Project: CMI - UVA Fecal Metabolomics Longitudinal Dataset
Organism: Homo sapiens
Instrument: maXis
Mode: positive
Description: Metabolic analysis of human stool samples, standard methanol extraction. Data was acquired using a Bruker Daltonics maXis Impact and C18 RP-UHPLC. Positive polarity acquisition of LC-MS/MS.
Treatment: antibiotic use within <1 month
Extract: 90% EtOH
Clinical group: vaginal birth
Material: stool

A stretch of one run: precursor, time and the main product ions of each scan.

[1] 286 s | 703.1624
m/z;rel_int %
149.0600;23.4
160.9908;24.9
179.0009;19.5
197.0117;30.5
215.0220;13.8
249.0445;8.2
267.0535;10.2
285.0648;7.3
389.0466;16.1
391.0467;5.2
407.0582;100.0
408.0598;22.7
409.0547;28.9

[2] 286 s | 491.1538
m/z;rel_int %
105.0334;15.9
149.0596;16.5
160.9901;5.1
179.0014;5.4
197.0118;5.0
334.0967;100.0
335.1003;8.0

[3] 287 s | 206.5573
m/z;rel_int %
77.0395;34.0
97.9640;4.4
105.0326;100.0
106.0342;20.9
109.1023;4.5
116.9998;9.4
131.0834;5.1
160.9912;10.4
161.9870;5.6
178.9978;20.2
188.1143;5.9
197.0117;31.4
198.0148;7.6
202.0149;6.4

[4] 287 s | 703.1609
m/z;rel_int %
149.0597;22.0
160.9908;28.3
179.0004;18.1
197.0126;18.0
215.0204;12.9
267.0545;7.7
285.0668;6.4
371.0774;4.3
389.0465;21.4
407.0577;100.0
408.0599;18.1
409.0547;20.7

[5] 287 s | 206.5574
m/z;rel_int %
105.0339;100.0
106.0379;9.2
149.0642;6.1
160.9946;7.5
179.0006;9.2
187.1159;4.4
197.0123;12.5
200.9836;4.3

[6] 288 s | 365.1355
m/z;rel_int %
80.0580;4.9
99.0772;4.8
136.9218;11.1
141.1269;4.8
184.0509;5.1
243.1423;5.3
249.9357;5.1
285.1965;5.2
301.0554;4.9
304.1931;4.9
319.2344;5.1
341.1255;10.3
345.1301;5.6
365.1377;100.0

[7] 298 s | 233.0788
m/z;rel_int %
101.0229;54.1
102.0279;9.8
103.0257;13.3
123.0120;8.9
126.0960;8.9
130.9898;12.3
158.0891;13.0
160.9938;7.0
162.1037;15.5
163.0231;17.1
163.1153;19.6
173.0064;11.4
197.1296;9.2
233.0800;100.0

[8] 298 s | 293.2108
m/z;rel_int %
81.0698;16.9
119.0891;11.9
144.9898;10.7
151.1109;49.4
174.1353;16.7
193.0056;11.3
215.0609;10.7
218.2060;13.8
229.2070;11.3
246.1850;12.4
251.0918;11.0
253.1409;16.7
265.1636;13.6
293.2132;100.0

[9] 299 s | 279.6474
m/z;rel_int %
81.0714;56.1
86.0973;61.2
93.0715;100.0
95.0884;56.1
99.0792;46.9
104.1066;57.1
112.9905;59.2
121.0977;68.4
128.8964;57.1
130.9990;73.5
133.1010;45.9
190.9708;49.0
204.0806;49.0
261.1361;51.0

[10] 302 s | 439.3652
m/z;rel_int %
98.9831;7.0
105.0364;4.9
112.0850;6.8
115.0847;4.4
116.0741;8.1
130.0967;8.0
158.0936;12.9
160.9963;6.7
175.1204;5.2
268.2378;4.6
380.3022;4.6
381.3214;5.8
437.1956;6.3
439.3693;100.0

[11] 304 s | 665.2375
m/z;rel_int %
166.0897;4.2
184.0759;8.0
206.1134;4.1
245.0777;5.4
337.1044;72.6
338.1139;10.1
351.1211;100.0
352.1255;20.2
381.1641;6.4

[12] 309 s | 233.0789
m/z;rel_int %
97.9926;8.4
105.0335;17.2
119.0824;7.8
143.0722;7.0
146.9980;8.4
160.9843;6.5
165.0305;8.6
170.9934;6.2
176.1024;3.5
197.0252;9.4
211.9249;3.8
219.0179;7.3
233.0803;100.0

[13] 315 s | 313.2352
m/z;rel_int %
105.0317;27.2
107.0839;3.1
121.1024;3.7
149.0601;61.7
195.0467;2.6
277.2132;3.2
279.2328;5.3
313.2353;100.0

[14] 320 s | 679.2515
m/z;rel_int %
337.1048;100.0
338.1080;21.3
365.1381;59.0
366.1385;12.8

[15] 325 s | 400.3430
m/z;rel_int %
85.0274;56.5
86.0310;4.4
105.0314;4.9
136.1233;3.1
144.0993;3.8
151.0314;3.6
163.0751;27.5
205.1032;3.6
239.2368;5.0
271.1513;3.4
295.0799;3.8
341.2641;4.2
398.7437;3.4
400.3453;100.0

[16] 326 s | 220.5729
m/z;rel_int %
77.0397;21.4
95.0482;8.9
105.0332;100.0
116.9996;10.8
157.9827;5.2
160.9908;10.2
161.0940;10.3
164.9930;9.2
165.9912;4.7
175.0114;4.9
179.0007;23.2
197.0124;33.6
215.0215;23.5
218.0703;13.4

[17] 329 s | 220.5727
m/z;rel_int %
77.0365;6.1
105.0337;100.0
106.0355;4.5
117.0020;7.0
150.9845;4.6
160.9917;14.6
161.0954;5.3
163.0762;7.6
175.1139;5.9
179.0010;18.0
180.0057;6.0
197.0119;15.2
209.0638;11.2
215.0237;26.8

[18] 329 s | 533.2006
m/z;rel_int %
105.0334;42.8
149.0600;4.1
160.9916;8.2
163.0756;29.9
178.9998;13.8
197.0119;7.0
215.0226;5.9
301.1092;22.4
362.1286;100.0
363.1297;8.9
399.1118;4.5
503.1388;13.2
504.1420;5.1
521.1465;5.6

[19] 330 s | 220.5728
m/z;rel_int %
77.0347;8.1
89.0212;6.3
105.0330;100.0
106.0350;18.0
117.0011;10.6
139.0387;5.6
150.9810;12.5
160.9933;25.0
163.0757;6.8
164.0869;6.8
179.0002;15.3
195.0388;5.8
197.0142;47.9
215.0220;53.6

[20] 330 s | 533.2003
m/z;rel_int %
105.0331;47.8
106.0367;5.0
149.0603;4.5
160.9901;15.6
163.0753;29.1
179.0015;11.3
197.0126;8.7
215.0235;10.3
301.1099;17.1
362.1278;100.0
363.1307;11.5
399.1129;7.2
503.1403;15.0
521.1495;6.0

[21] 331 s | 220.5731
m/z;rel_int %
77.0390;5.7
105.0334;100.0
106.0373;9.2
160.9940;9.0
161.9937;6.1
163.0760;10.6
164.0822;6.4
179.0016;15.3
197.0130;16.8
215.0226;20.2

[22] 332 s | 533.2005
m/z;rel_int %
105.0328;32.6
160.9916;11.7
163.0754;23.6
164.0802;4.2
179.0020;8.3
197.0125;6.0
215.0233;5.9
261.0831;4.2
301.1100;27.9
362.1281;100.0
363.1316;11.2
399.1125;4.4
503.1364;12.3
521.1534;6.0

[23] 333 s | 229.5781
m/z;rel_int %
77.0384;18.5
87.9741;10.5
97.1040;10.3
105.0336;100.0
106.0404;12.0
135.9647;8.4
160.9914;79.2
177.0254;9.9
179.0024;68.9
180.0055;12.2
197.0113;56.1
209.0670;25.0
215.0286;35.3
218.0726;9.2

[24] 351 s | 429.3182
m/z;rel_int %
85.1021;1.7
89.0593;9.8
102.0685;2.3
124.0804;2.7
133.0854;9.6
155.0965;1.5
163.1507;1.8
164.1046;1.5
175.1005;1.5
177.1124;5.2
178.1157;1.2
233.0724;1.5
277.0934;1.2
429.3205;100.0

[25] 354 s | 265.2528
m/z;rel_int %
81.0693;23.1
83.0848;48.9
93.0702;22.6
95.0846;46.6
97.0638;25.2
97.1007;41.0
107.0851;15.6
109.0994;42.6
111.0807;17.2
121.1010;30.8
123.1157;15.9
135.1152;25.7
247.2422;51.8
265.2537;100.0

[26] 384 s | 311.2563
m/z;rel_int %
105.0346;11.5
110.0589;4.8
110.9756;4.1
123.0814;6.1
124.0508;5.2
149.0608;13.3
179.0675;4.1
183.0816;4.0
193.1558;3.7
215.1352;4.3
228.9980;3.7
273.8722;3.8
292.9475;4.8
311.2577;100.0

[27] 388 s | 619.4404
m/z;rel_int %
165.9394;3.1
212.9167;4.0
225.9308;4.0
227.9389;2.7
245.9369;5.0
246.9180;3.1
269.9343;4.6
274.9305;2.9
287.9451;3.9
289.9471;3.3
331.9544;4.6
540.0110;3.5
617.4035;7.8
619.4393;100.0

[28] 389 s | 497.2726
m/z;rel_int %
85.1001;4.4
89.0580;4.2
95.0864;7.4
133.0857;5.3
139.0798;5.1
184.0739;8.2
195.1272;3.7
221.1495;3.8
303.1842;6.7
341.3199;3.9
441.3218;3.8
479.3947;4.9
495.3698;6.4
497.2756;100.0

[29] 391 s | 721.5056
m/z;rel_int %
95.0877;3.2
101.0570;2.9
107.0890;2.6
163.0782;2.9
163.1075;2.6
228.8436;2.7
269.0587;2.6
291.2079;2.9
359.7248;2.6
381.2512;3.8
395.3577;2.9
427.2583;3.6
719.4513;2.7
721.5072;100.0

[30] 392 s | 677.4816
m/z;rel_int %
81.0714;2.7
155.1043;4.6
185.1290;2.6
189.1238;3.1
206.0962;2.8
316.1598;3.2
321.1731;3.2
337.1050;11.5
365.1332;15.0
366.1377;4.9
420.3688;2.6
491.3225;4.7
502.3126;2.9
677.4841;100.0
